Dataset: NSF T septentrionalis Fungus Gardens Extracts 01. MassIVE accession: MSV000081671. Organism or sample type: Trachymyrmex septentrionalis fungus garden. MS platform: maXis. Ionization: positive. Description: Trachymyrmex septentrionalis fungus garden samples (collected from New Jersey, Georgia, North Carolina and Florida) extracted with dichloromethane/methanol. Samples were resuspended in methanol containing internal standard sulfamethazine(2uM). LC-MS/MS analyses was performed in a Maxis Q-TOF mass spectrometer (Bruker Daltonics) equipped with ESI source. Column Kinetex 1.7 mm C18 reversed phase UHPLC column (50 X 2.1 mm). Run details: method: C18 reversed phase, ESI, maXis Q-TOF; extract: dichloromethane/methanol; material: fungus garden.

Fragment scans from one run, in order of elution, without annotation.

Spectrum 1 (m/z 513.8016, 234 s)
(491.2538,390)  (481.2527,422)  (479.2162,374)  (459.0809,385)  (387.0160,455)  (382.4348,551)  (382.1867,401)  (376.2057,369)  (370.9339,578)  (370.8990,369)  (357.2366,455)  (356.9531,385)  (349.1863,412)  (339.9749,626)  (336.9311,610)  (305.1687,599)  (288.1762,1000)  (282.1482,545)  (235.1047,476)  (223.7631,530)  (221.1342,481)  (189.0384,385)

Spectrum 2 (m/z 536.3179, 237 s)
(497.2321,419)  (444.8662,557)  (434.0798,968)  (429.0946,605)  (429.0020,460)  (425.0338,419)  (405.1454,565)  (391.2181,500)  (390.9764,702)  (362.8754,613)  (325.7571,492)  (325.0823,702)  (321.2061,540)  (311.1501,669)  (305.1578,694)  (284.1379,726)  (275.9854,694)  (275.0828,557)  (265.1628,791)  (224.8192,516)  (188.1035,960)  (177.1105,1000)

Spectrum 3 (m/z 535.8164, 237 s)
(503.2375,563)  (483.8047,563)  (482.9442,582)  (470.2453,874)  (446.0220,728)  (428.8577,651)  (399.2700,651)  (398.9590,563)  (395.9919,641)  (382.7880,806)  (382.4358,777)  (378.8406,1000)  (371.1943,651)  (339.9604,777)  (332.9208,709)  (323.0822,641)  (313.1075,845)  (301.1318,767)  (295.0233,748)  (274.8291,825)  (229.1551,1000)  (194.1283,718)

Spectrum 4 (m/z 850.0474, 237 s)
(809.0067,223)  (807.9949,1000)  (754.0236,102)  (713.3533,132)  (709.9242,98)  (682.0325,138)  (660.8367,103)  (641.8453,147)  (630.8510,113)  (621.1578,120)  (620.8014,132)  (615.2783,82)  (604.6907,131)  (572.8349,94)  (558.7834,161)  (545.2184,114)  (540.8856,122)  (540.6104,183)  (516.8156,83)  (500.1822,83)  (468.0850,87)  (248.9128,156)

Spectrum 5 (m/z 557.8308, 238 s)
(542.0387,563)  (513.3292,596)  (507.1736,815)  (499.7215,655)  (495.9880,529)  (480.1913,680)  (442.8268,605)  (429.1627,756)  (416.9307,655)  (404.9840,1000)  (392.1962,806)  (389.4511,664)  (386.8456,555)  (381.0209,563)  (362.8549,731)  (359.6911,563)  (309.9760,848)  (268.9982,580)  (262.1268,924)  (246.9476,571)  (190.8201,689)  (178.1496,874)

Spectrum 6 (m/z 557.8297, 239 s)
(553.3047,576)  (523.2596,1000)  (521.0310,520)  (516.0291,528)  (505.0803,464)  (471.1784,544)  (446.9381,592)  (443.0065,464)  (411.0368,528)  (408.8212,600)  (402.8062,536)  (392.8709,744)  (372.8721,608)  (369.1228,600)  (363.1418,568)  (340.8277,632)  (331.0200,456)  (293.0997,456)  (287.1511,848)  (260.9675,472)  (239.1408,592)  (219.0122,560)

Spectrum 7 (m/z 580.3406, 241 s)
(544.9800,352)  (527.9071,626)  (525.2935,381)  (519.0377,345)  (506.1796,583)  (483.9572,525)  (469.4605,532)  (467.1127,468)  (439.2841,626)  (432.9634,604)  (432.8767,367)  (430.8442,820)  (419.2223,489)  (400.8668,374)  (395.2753,539)  (375.2426,482)  (372.9351,316)  (349.0645,331)  (337.1034,424)  (283.1806,525)  (274.9040,568)  (188.1016,1000)

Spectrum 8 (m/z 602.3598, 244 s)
(600.0006,575)  (549.0334,1000)  (536.0847,551)  (513.0087,504)  (497.0839,496)  (482.9599,504)  (467.8118,480)  (462.2011,480)  (460.7755,851)  (445.9603,725)  (438.8830,583)  (432.0902,898)  (429.9523,622)  (428.9937,614)  (419.2224,457)  (407.4489,764)  (394.7872,851)  (375.1891,496)  (322.9060,543)  (265.1612,457)  (264.9913,835)  (188.0994,559)

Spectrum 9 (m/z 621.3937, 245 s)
(613.3289,689)  (601.3386,961)  (580.0595,515)  (564.1412,767)  (547.8479,718)  (540.8307,553)  (539.9926,553)  (504.1628,1000)  (484.7952,573)  (475.9789,650)  (474.9237,612)  (471.1971,699)  (435.9111,592)  (432.1866,670)  (409.9170,641)  (375.8603,660)  (346.9795,602)  (240.0961,738)  (221.1364,942)  (220.1830,748)  (201.1051,728)  (177.1173,543)

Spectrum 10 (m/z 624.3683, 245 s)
(622.0211,1000)  (605.7488,100)  (590.8976,115)  (583.9949,140)  (582.2520,175)  (561.9256,120)  (547.0861,111)  (525.2830,117)  (524.1506,127)  (520.2170,100)  (498.7538,106)  (479.2396,138)  (457.9423,132)  (435.9567,94)  (433.1494,103)  (420.9184,140)  (420.8562,134)  (416.9727,94)  (381.9680,144)  (353.9482,115)  (329.2092,88)  (221.1383,149)

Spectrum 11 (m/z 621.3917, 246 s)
(562.8090,483)  (560.0071,503)  (547.3872,443)  (539.3058,631)  (528.8981,423)  (523.0280,409)  (500.7835,497)  (489.8764,503)  (456.0645,483)  (450.8635,1000)  (434.9985,557)  (420.4375,477)  (416.1704,396)  (391.2020,792)  (389.0241,477)  (382.9041,409)  (357.0549,463)  (326.8128,436)  (304.9702,423)  (221.1454,631)  (216.1294,477)  (166.0875,671)

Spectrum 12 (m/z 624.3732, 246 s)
(622.0341,1000)  (558.0152,158)  (545.2471,128)  (540.0121,174)  (536.6050,119)  (527.2810,120)  (526.9498,130)  (523.8039,162)  (516.2523,110)  (490.8020,90)  (464.2348,92)  (458.8728,189)  (430.8135,124)  (429.7819,90)  (425.9911,126)  (415.9222,160)  (391.0240,139)  (387.9022,156)  (355.2285,106)  (342.9777,97)  (284.1826,113)  (265.1604,131)

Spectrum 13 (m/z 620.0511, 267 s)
(585.1121,535)  (578.3126,486)  (577.1895,410)  (547.3683,472)  (540.0091,972)  (539.9352,576)  (507.2209,493)  (505.0069,451)  (501.2935,521)  (480.4864,514)  (464.8051,465)  (454.8817,1000)  (447.0343,521)  (436.9206,465)  (427.8438,493)  (404.0224,403)  (360.4406,917)  (356.9500,424)  (346.0083,465)  (327.2013,424)  (313.9673,458)  (260.0367,451)

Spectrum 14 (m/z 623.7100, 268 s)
(622.0283,1000)  (524.9804,56)  (503.3269,89)  (502.3722,73)  (496.9314,60)  (440.8066,75)  (420.5046,86)  (415.0359,63)  (393.2125,96)  (390.9782,81)  (374.9550,87)  (364.9183,71)  (346.9007,67)  (344.8911,63)  (319.0160,65)  (296.9336,101)  (270.8177,65)  (261.1072,55)  (247.0831,74)  (229.0585,76)  (199.1257,89)  (177.1118,92)

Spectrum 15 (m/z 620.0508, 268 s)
(579.3052,950)  (533.2240,980)  (532.9697,596)  (527.8793,838)  (521.0082,475)  (512.9592,1000)  (512.5595,919)  (502.7187,657)  (491.0569,939)  (489.9328,727)  (487.9661,586)  (458.8305,485)  (443.9710,444)  (436.9528,959)  (415.9644,636)  (399.2661,758)  (389.8962,727)  (384.9899,657)  (383.9471,465)  (351.0976,646)  (301.9530,980)  (271.0196,748)

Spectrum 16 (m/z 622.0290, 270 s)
(622.0309,1000)  (567.8201,92)  (565.2953,101)  (558.0142,142)  (540.0019,179)  (537.1437,139)  (536.7988,98)  (526.8433,122)  (525.2836,138)  (476.0564,101)  (469.4877,97)  (466.8507,95)  (458.1247,100)  (421.0224,102)  (396.6519,97)  (393.2131,132)  (373.0337,98)  (353.9464,92)  (331.9441,165)  (318.8836,152)  (317.1675,104)  (282.9853,115)

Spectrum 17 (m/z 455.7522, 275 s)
(453.2324,227)  (439.2958,216)  (408.2091,237)  (380.2579,282)  (371.1806,381)  (370.1863,227)  (366.1915,235)  (353.1605,418)  (335.1491,616)  (325.1623,1000)  (309.2148,479)  (307.1495,670)  (296.0008,231)  (290.1412,229)  (289.1496,267)  (272.1195,278)  (271.1380,248)  (266.1225,445)  (255.1136,246)  (252.1914,229)  (242.2118,513)  (197.1032,332)

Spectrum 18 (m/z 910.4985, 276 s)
(910.4977,1000)  (895.4625,70)  (894.4798,78)  (892.4854,81)  (868.4994,72)  (750.4252,117)  (736.3984,56)  (708.9704,62)  (644.2822,62)  (643.7188,75)  (641.3090,83)  (640.7355,72)  (611.8629,57)  (604.3432,145)  (594.3544,59)  (545.6308,74)  (541.7444,55)  (536.9728,72)  (513.2404,94)  (426.2071,134)  (377.3071,55)  (227.9490,76)

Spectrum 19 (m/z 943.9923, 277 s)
(943.9902,1000)  (860.9149,81)  (846.7310,74)  (818.2071,94)  (806.5812,77)  (791.9526,96)  (790.4697,111)  (732.9748,79)  (720.6800,96)  (714.8563,89)  (642.7341,76)  (630.8145,112)  (627.9108,101)  (583.8505,166)  (556.4027,97)  (506.8627,139)  (476.6796,74)  (401.1801,101)  (385.8919,110)  (336.9897,133)  (317.0988,108)  (291.0448,125)

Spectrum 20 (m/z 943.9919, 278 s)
(943.9897,1000)  (941.9608,75)  (825.7630,66)  (819.0357,75)  (794.0807,80)  (788.0097,76)  (756.6048,80)  (749.4641,112)  (722.7951,77)  (710.8674,90)  (677.9857,64)  (643.6827,66)  (638.7155,80)  (629.4045,67)  (617.9500,68)  (604.0270,64)  (579.3991,86)  (578.5826,70)  (567.8341,138)  (427.1708,64)  (404.7318,77)  (331.1798,70)

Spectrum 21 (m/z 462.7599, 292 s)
(453.2115,214)  (391.1687,322)  (370.1835,638)  (354.1566,188)  (353.1588,1000)  (335.1493,379)  (325.1597,511)  (323.2311,307)  (307.1539,270)  (289.1510,192)  (284.2182,215)  (278.1264,200)  (272.1201,316)  (271.1411,372)  (267.2150,183)  (266.2114,709)  (256.1024,280)  (255.1046,212)  (238.2195,202)  (226.1040,184)  (225.1010,303)  (218.1012,202)

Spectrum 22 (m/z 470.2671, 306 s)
(427.2095,369)  (426.2033,281)  (410.1847,279)  (391.1718,430)  (370.1833,902)  (353.1585,1000)  (337.2470,321)  (335.1445,898)  (325.1586,768)  (307.1427,284)  (302.6982,424)  (296.1321,321)  (280.2317,604)  (273.1139,308)  (271.1437,314)  (270.2403,327)  (266.1260,385)  (256.0904,290)  (255.1006,519)  (225.1003,541)  (207.0919,304)  (197.1055,397)

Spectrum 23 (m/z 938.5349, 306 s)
(938.5242,1000)  (923.4996,145)  (903.5481,110)  (898.5513,98)  (897.5212,150)  (896.5130,379)  (878.5087,129)  (848.2272,111)  (779.4479,163)  (778.4486,246)  (727.1436,107)  (668.4230,184)  (650.4036,114)  (633.3657,142)  (516.2479,108)  (513.3452,104)  (428.1970,93)  (427.2081,135)  (426.8757,96)  (335.2414,145)  (266.1287,177)  (175.0374,141)

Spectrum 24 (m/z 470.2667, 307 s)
(464.2119,203)  (453.2199,215)  (426.2107,297)  (410.1755,231)  (409.1827,196)  (370.1850,674)  (354.1570,224)  (353.1552,992)  (335.1465,312)  (326.1649,167)  (325.1615,740)  (307.1538,378)  (281.2284,151)  (280.2260,1000)  (278.1201,188)  (272.1244,355)  (271.1407,183)  (270.2425,346)  (256.0942,284)  (255.0965,223)  (225.1000,646)  (197.1046,249)

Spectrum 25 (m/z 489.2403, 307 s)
(489.2386,304)  (480.7329,155)  (480.2322,460)  (479.7311,219)  (474.2357,226)  (472.7303,184)  (471.2451,145)  (467.2280,485)  (466.7251,293)  (461.7359,153)  (458.7312,208)  (458.2225,739)  (457.7204,1000)  (451.7256,337)  (449.7031,196)  (449.2142,407)  (448.7184,236)  (443.2199,204)  (442.2218,157)  (414.7128,182)  (379.6996,163)  (271.1413,148)

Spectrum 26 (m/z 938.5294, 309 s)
(938.5295,1000)  (922.5021,74)  (921.4943,68)  (920.5302,23)  (897.5111,33)  (896.5151,32)  (878.5053,26)  (780.4689,23)  (779.4425,89)  (778.4419,187)  (667.4161,20)  (651.3957,63)  (650.3880,102)  (642.3080,26)  (641.2933,101)  (632.3744,49)  (622.3760,23)  (514.2406,30)  (513.2502,25)  (426.2122,65)  (290.1477,36)  (271.1410,23)

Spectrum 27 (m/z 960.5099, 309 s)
(960.5126,1000)  (958.9957,126)  (929.4744,78)  (925.3077,87)  (905.0394,98)  (898.3026,99)  (704.5270,87)  (688.4556,87)  (686.0248,98)  (673.3755,78)  (654.3459,86)  (638.1673,110)  (621.0756,94)  (607.0849,114)  (584.9035,87)  (536.7720,93)  (501.2285,82)  (492.2456,114)  (489.7362,83)  (434.8477,98)  (432.9829,88)  (337.0959,126)

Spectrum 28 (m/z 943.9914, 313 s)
(943.9973,1000)  (940.5104,168)  (924.4579,134)  (898.5222,127)  (761.9708,130)  (754.8883,138)  (731.9114,123)  (717.0746,132)  (717.0360,157)  (670.1307,142)  (664.0271,151)  (640.8729,163)  (633.3608,200)  (592.9384,136)  (542.6053,195)  (509.2047,144)  (505.9909,142)  (505.0139,153)  (491.0465,212)  (356.2440,125)  (252.8344,147)  (207.0852,166)

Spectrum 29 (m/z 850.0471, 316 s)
(808.9968,222)  (807.9972,1000)  (807.7051,209)  (786.5333,245)  (762.9362,166)  (720.4838,158)  (716.3120,186)  (706.8231,158)  (700.8448,143)  (686.5013,186)  (676.9679,143)  (675.9874,164)  (641.0104,134)  (636.7077,158)  (594.0772,171)  (559.7672,130)  (526.3853,175)  (495.9339,130)  (484.9184,134)  (406.1977,175)  (372.7200,139)  (300.2570,209)

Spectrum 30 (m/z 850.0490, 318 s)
(809.0443,88)  (809.0035,191)  (808.0111,1000)  (749.0051,90)  (740.0367,86)  (679.6832,121)  (649.6268,122)  (648.7791,80)  (632.7044,93)  (614.8002,113)  (570.7952,84)  (565.9275,97)  (565.0935,110)  (564.8993,85)  (556.3951,91)  (513.9505,94)  (484.7825,135)  (451.3495,81)  (450.9901,74)  (420.6524,82)  (259.9442,123)  (250.9461,138)

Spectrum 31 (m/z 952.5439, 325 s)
(952.5518,1000)  (937.5010,206)  (936.5521,113)  (934.5568,151)  (904.5391,102)  (894.4833,109)  (832.9072,122)  (793.4626,124)  (792.4916,176)  (701.6290,176)  (636.4134,195)  (623.9286,94)  (560.7501,94)  (548.1342,128)  (480.9080,103)  (472.8803,169)  (434.2827,100)  (425.0586,102)  (394.3059,179)  (325.1658,108)  (289.0967,99)  (271.1321,100)

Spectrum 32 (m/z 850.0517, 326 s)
(809.0121,95)  (807.9951,1000)  (796.9243,87)  (704.0077,95)  (698.9357,104)  (670.8516,106)  (668.8397,65)  (662.8777,89)  (650.9805,91)  (620.8211,100)  (597.8385,65)  (593.3055,69)  (557.1738,93)  (556.6292,65)  (503.2961,74)  (470.9227,85)  (464.9974,90)  (445.4456,85)  (441.2490,65)  (435.3481,73)  (312.7855,90)  (308.2058,101)

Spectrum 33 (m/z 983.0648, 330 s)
(981.0370,90)  (965.9730,94)  (923.0064,94)  (922.0110,1000)  (912.9003,118)  (889.0624,120)  (877.9058,102)  (860.7242,95)  (830.9642,124)  (803.9494,118)  (766.7347,102)  (764.0605,97)  (760.6210,108)  (752.9788,125)  (752.6516,129)  (665.9485,182)  (665.6440,104)  (642.5095,131)  (547.8859,129)  (525.2989,88)  (303.0003,164)  (299.0966,148)

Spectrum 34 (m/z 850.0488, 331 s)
(808.9951,334)  (808.1564,116)  (808.0029,1000)  (762.3923,143)  (745.4678,130)  (742.9542,127)  (739.0539,111)  (731.1467,93)  (727.1299,135)  (680.0768,104)  (675.9742,133)  (645.7360,122)  (638.1609,162)  (628.8255,95)  (615.8741,103)  (594.1091,96)  (458.8854,101)  (408.7961,91)  (307.9501,106)  (295.1587,96)  (236.0978,124)  (175.0234,122)

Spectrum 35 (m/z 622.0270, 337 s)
(622.0298,1000)  (558.1031,122)  (540.0060,176)  (525.2540,99)  (524.8129,96)  (485.0603,96)  (478.9721,134)  (466.9878,105)  (409.9501,106)  (408.1851,106)  (376.8969,96)  (362.4440,122)  (352.0139,105)  (316.9673,105)  (311.0237,97)  (289.8693,87)  (289.1769,97)  (274.8153,93)  (266.1519,96)  (263.0681,93)  (238.0461,149)  (194.0018,198)

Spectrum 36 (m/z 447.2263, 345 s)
(385.2124,147)  (379.3047,100)  (375.9356,196)  (363.0039,147)  (361.1070,122)  (345.1012,183)  (331.1296,1000)  (329.7889,139)  (314.9158,151)  (312.9868,143)  (310.9766,132)  (288.7897,162)  (275.0745,198)  (274.9496,132)  (273.1867,145)  (272.9695,164)  (271.0182,122)  (255.9026,158)  (245.1659,179)  (231.0753,222)  (226.9205,179)  (175.0135,160)

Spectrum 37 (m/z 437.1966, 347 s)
(437.1954,1000)  (417.0427,91)  (379.1557,86)  (370.9913,90)  (363.2329,73)  (357.2216,106)  (339.9427,75)  (328.8412,58)  (308.9272,72)  (298.0785,79)  (280.0720,80)  (279.9626,109)  (278.9775,92)  (253.9919,88)  (253.1350,95)  (249.9628,82)  (246.9346,121)  (229.0728,95)  (209.1365,73)  (203.8500,61)  (191.1081,82)  (182.9963,137)

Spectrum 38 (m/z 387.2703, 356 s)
(387.2719,1000)  (371.2064,54)  (335.1958,118)  (313.2064,35)  (287.8338,27)  (273.1674,57)  (242.8271,112)  (235.0383,105)  (210.8872,75)  (209.1006,64)  (174.0898,78)

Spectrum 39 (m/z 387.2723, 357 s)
(387.2734,1000)  (377.1046,87)  (339.2128,70)  (314.7379,76)  (311.1305,80)  (302.8984,91)  (247.0798,107)  (218.1181,93)  (216.1222,86)

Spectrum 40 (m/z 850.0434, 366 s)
(808.9949,596)  (807.9946,1000)  (793.0114,135)  (784.4930,167)  (737.2520,112)  (678.8787,157)  (676.9747,135)  (656.6570,112)  (632.7665,146)  (610.1166,133)  (579.0601,109)  (572.8629,127)  (558.8331,112)  (543.8524,125)  (520.2524,110)  (477.0649,139)  (440.9314,223)  (440.7215,195)  (411.2439,189)  (299.2724,114)  (243.9391,118)  (235.1277,135)

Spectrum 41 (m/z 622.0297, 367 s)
(622.0320,1000)  (605.1526,60)  (585.2323,120)  (575.0796,115)  (539.9979,151)  (503.2246,71)  (482.8421,69)  (451.1057,164)  (447.9525,106)  (427.1400,86)  (425.0652,74)  (420.9425,78)  (415.9691,89)  (410.0689,112)  (402.8137,140)  (391.1840,118)  (343.1497,112)  (308.2300,120)  (305.2151,111)  (304.1608,111)  (279.1644,65)  (217.9048,89)

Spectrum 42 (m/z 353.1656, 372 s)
(353.1620,1000)  (337.1496,85)  (335.1525,387)  (335.0943,74)  (335.0084,66)  (318.1477,79)  (317.1408,98)  (288.9350,175)  (279.0950,116)  (269.0659,77)  (259.0156,195)  (223.8249,98)  (219.0280,136)  (178.8846,81)

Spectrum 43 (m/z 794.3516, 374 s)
(794.3553,1000)  (735.3455,743)  (734.3324,868)  (733.0565,135)  (707.3584,135)  (675.3110,188)  (674.3114,143)  (576.5923,208)  (553.6007,150)  (551.2067,123)  (518.3149,143)  (502.1569,145)  (483.0971,123)  (442.9846,122)  (430.2605,157)  (407.0162,157)  (382.9973,120)  (377.1030,137)  (355.2637,132)  (325.1456,175)  (311.2139,127)  (292.1971,153)

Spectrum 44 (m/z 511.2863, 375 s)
(511.2831,1000)  (491.1320,80)  (486.2333,38)  (472.0349,90)  (455.1759,121)  (451.9308,65)  (451.1682,85)  (433.0411,85)  (424.9642,104)  (423.1365,84)  (418.7699,102)  (386.7405,46)  (367.1544,99)  (358.8911,104)  (331.8905,102)  (322.1969,41)  (277.1272,100)  (270.9980,109)  (265.0312,69)  (238.0607,85)  (173.0710,101)

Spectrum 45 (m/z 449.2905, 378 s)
(447.2948,115)  (404.9040,128)  (395.1657,182)  (368.2070,164)  (367.2070,315)  (366.0862,133)  (353.2614,115)  (350.1850,1000)  (346.2263,158)  (340.9880,122)  (325.2049,301)  (324.2061,982)  (312.8975,126)  (270.1210,148)  (268.1109,235)  (250.1003,171)  (243.1343,188)  (242.1305,823)  (226.1093,151)  (225.1037,129)  (200.1237,122)  (198.9493,128)

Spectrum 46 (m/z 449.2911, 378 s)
(447.1238,117)  (432.2047,77)  (407.1750,67)  (394.8135,69)  (367.2033,76)  (364.1912,76)  (355.1671,82)  (351.1930,110)  (350.1839,768)  (332.9851,69)  (326.2178,80)  (325.2289,69)  (325.2088,76)  (324.2108,1000)  (286.1104,68)  (285.1369,108)  (268.1062,496)  (242.1279,692)  (225.1021,139)  (218.0280,71)  (199.1264,227)  (198.9214,71)

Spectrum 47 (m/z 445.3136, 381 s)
(445.3110,1000)  (443.3329,35)  (421.1769,60)  (419.1110,71)  (382.7249,71)  (368.2537,58)  (363.1943,78)  (362.1957,133)  (355.1560,42)  (340.0992,65)  (320.9444,62)  (279.0590,62)  (221.1356,71)  (209.0883,67)  (201.0055,35)

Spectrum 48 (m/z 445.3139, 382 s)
(445.3111,1000)  (443.7179,25)  (429.1349,68)  (423.1809,49)  (417.0006,63)  (412.7051,101)  (407.1745,58)  (400.2079,59)  (385.1030,25)  (375.0027,38)  (371.1494,88)  (350.9939,48)  (337.9360,41)  (310.1426,52)  (294.8351,69)  (290.9903,31)  (283.0440,40)  (248.0723,46)

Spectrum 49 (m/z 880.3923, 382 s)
(880.4009,1000)  (821.3573,170)  (820.3702,281)  (808.0067,123)  (795.0142,121)  (760.3574,209)  (699.8776,140)  (683.2714,132)  (629.7947,119)  (599.9393,114)  (559.6851,126)  (542.2726,140)  (515.0203,125)  (514.4444,126)  (507.0494,119)  (496.5660,151)  (407.1605,158)  (356.1572,216)  (290.1886,195)  (263.9276,144)  (248.9638,158)  (220.8974,132)

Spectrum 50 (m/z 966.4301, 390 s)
(966.4324,1000)  (922.0140,158)  (906.4257,119)  (905.0412,115)  (887.9675,152)  (860.3975,144)  (844.9891,177)  (837.9632,142)  (834.2832,190)  (726.8407,122)  (668.7201,117)  (625.2238,100)  (595.1525,120)  (576.9844,104)  (572.1270,122)  (410.2496,104)  (410.2214,133)  (348.2593,100)  (318.1158,106)  (303.1457,130)  (293.1607,160)  (235.1342,135)

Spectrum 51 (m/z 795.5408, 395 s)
(795.5430,1000)  (761.2493,121)  (749.0074,78)  (732.0159,139)  (726.9695,144)  (674.3434,96)  (649.3018,82)  (620.9667,114)  (595.9288,94)  (551.2177,129)  (548.3367,75)  (509.2741,100)  (497.1429,114)  (485.0101,105)  (446.7779,114)  (436.8728,106)  (393.1425,79)  (357.1732,84)  (341.0663,148)  (305.1767,97)  (303.0413,154)  (251.0067,120)

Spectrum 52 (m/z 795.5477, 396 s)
(795.5424,1000)  (793.5598,72)  (752.1242,81)  (713.3782,79)  (653.0216,89)  (650.3873,89)  (621.2082,94)  (621.1656,71)  (611.4997,65)  (602.1672,77)  (589.1849,63)  (526.6886,84)  (520.0858,86)  (444.9634,63)  (432.0231,85)  (397.1138,98)  (380.9873,63)  (303.0150,99)  (295.2233,77)  (253.1796,62)  (251.0886,71)  (233.1752,63)

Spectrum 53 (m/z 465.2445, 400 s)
(465.2435,1000)  (446.1810,114)  (410.2642,141)  (391.0914,130)  (386.2876,208)  (385.2881,615)  (358.8090,75)  (313.7079,141)  (311.0772,168)  (300.9254,109)  (296.0408,119)  (284.9672,123)  (271.1378,178)  (242.9535,87)  (227.0266,98)  (225.0446,128)  (196.8770,130)

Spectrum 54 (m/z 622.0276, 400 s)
(622.0287,1000)  (583.8039,234)  (558.0250,181)  (541.0114,109)  (507.0652,103)  (505.0570,135)  (481.2115,185)  (425.2655,159)  (422.9892,103)  (408.9952,119)  (402.1382,185)  (394.9642,105)  (368.1616,105)  (364.9303,141)  (346.0955,95)  (344.9255,149)  (337.1066,103)  (327.2191,95)  (321.0838,214)  (320.8755,177)  (218.1016,167)  (195.1384,204)

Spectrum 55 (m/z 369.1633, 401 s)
(369.1656,555)  (367.4069,86)  (362.2565,57)  (351.2150,94)  (351.1467,112)  (334.1502,132)  (333.1468,141)  (331.2125,136)  (314.3593,50)  (313.2876,125)  (308.2935,1000)  (301.1638,96)  (289.2097,79)  (279.2128,96)  (278.9416,69)  (262.9257,146)  (259.2485,146)  (239.1560,93)  (221.2335,100)  (213.9793,128)  (200.1319,79)

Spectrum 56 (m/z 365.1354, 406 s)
(365.1360,1000)  (361.0670,41)  (347.1501,87)  (305.9002,96)  (302.8089,67)  (284.2940,135)  (279.0541,89)  (243.1064,158)  (201.0544,94)  (199.7742,49)

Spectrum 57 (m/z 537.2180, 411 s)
(535.2898,93)  (499.2741,89)  (480.2638,238)  (479.2626,1000)  (475.2866,121)  (474.3625,85)  (431.0009,110)  (417.0817,125)  (413.1861,103)  (365.1392,78)  (352.2209,113)  (333.1702,97)  (322.8528,82)  (319.1940,78)  (302.2263,114)  (296.8834,116)  (282.8871,90)  (248.1209,87)  (232.1262,124)  (231.1060,111)  (227.2043,250)  (189.0422,150)

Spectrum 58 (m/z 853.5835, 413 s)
(853.5841,1000)  (851.3154,86)  (808.0038,604)  (798.4269,91)  (793.9285,89)  (777.0316,80)  (721.1219,68)  (716.2881,67)  (673.1477,81)  (637.2560,77)  (612.3453,73)  (565.3462,81)  (562.2186,69)  (527.0469,94)  (524.0541,105)  (480.2696,89)  (479.2725,72)  (389.1406,78)  (381.3072,108)  (361.2606,89)  (332.8413,68)  (300.3460,110)

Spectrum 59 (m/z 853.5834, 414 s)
(853.5806,1000)  (820.3680,28)  (809.0390,34)  (807.9960,179)  (800.9788,36)  (773.0054,35)  (765.7318,32)  (725.0143,35)  (656.5824,32)  (655.8757,31)  (650.5956,28)  (637.8631,42)  (560.1669,38)  (537.0533,39)  (492.3215,44)  (453.1261,31)  (394.9860,36)  (359.0276,34)  (358.3070,28)  (322.9846,34)  (293.1861,41)  (211.0554,34)

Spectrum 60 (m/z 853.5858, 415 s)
(853.5844,1000)  (809.0059,87)  (808.4827,69)  (807.9949,202)  (773.2886,62)  (760.9357,76)  (674.6038,110)  (664.9919,63)  (657.8246,58)  (624.1354,58)  (593.7346,90)  (569.2544,62)  (554.9489,63)  (501.9934,64)  (487.0105,59)  (457.1661,75)  (451.1034,58)  (374.2408,78)  (317.0049,60)  (300.2626,62)  (299.2242,76)  (283.9886,65)

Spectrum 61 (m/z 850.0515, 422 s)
(815.4002,120)  (807.9987,1000)  (785.1815,151)  (745.2105,130)  (738.2838,132)  (735.3105,128)  (733.4022,197)  (599.3781,183)  (553.7574,168)  (523.4993,149)  (522.3877,197)  (520.9785,130)  (491.2302,135)  (491.1073,124)  (489.0811,134)  (452.1587,139)  (429.1158,145)  (360.8535,116)  (300.8276,187)  (299.2571,126)  (255.2738,168)  (246.9879,130)

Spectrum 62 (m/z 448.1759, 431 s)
(448.1736,1000)  (445.2825,62)  (432.1969,81)  (427.3637,98)  (407.0550,145)  (405.1927,105)  (404.1820,429)  (395.1042,58)  (391.1717,73)  (374.1105,88)  (373.0631,54)  (363.0894,103)  (352.7983,61)  (317.1378,164)  (315.1930,79)  (305.1509,102)  (299.2015,124)  (260.0070,99)  (259.1725,74)  (256.1263,141)  (244.9994,81)  (232.0389,120)

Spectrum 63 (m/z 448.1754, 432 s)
(448.1785,1000)  (431.1183,72)  (408.2879,70)  (405.1932,167)  (404.1848,907)  (394.1973,173)  (393.1883,70)  (393.1536,112)  (365.8327,77)  (365.1463,73)  (353.1738,89)  (348.1088,79)  (335.1292,76)  (319.9363,67)  (278.2387,100)  (260.9594,80)  (255.1770,83)  (237.1298,89)  (232.0373,158)  (216.9886,78)  (207.9772,83)  (184.1182,79)
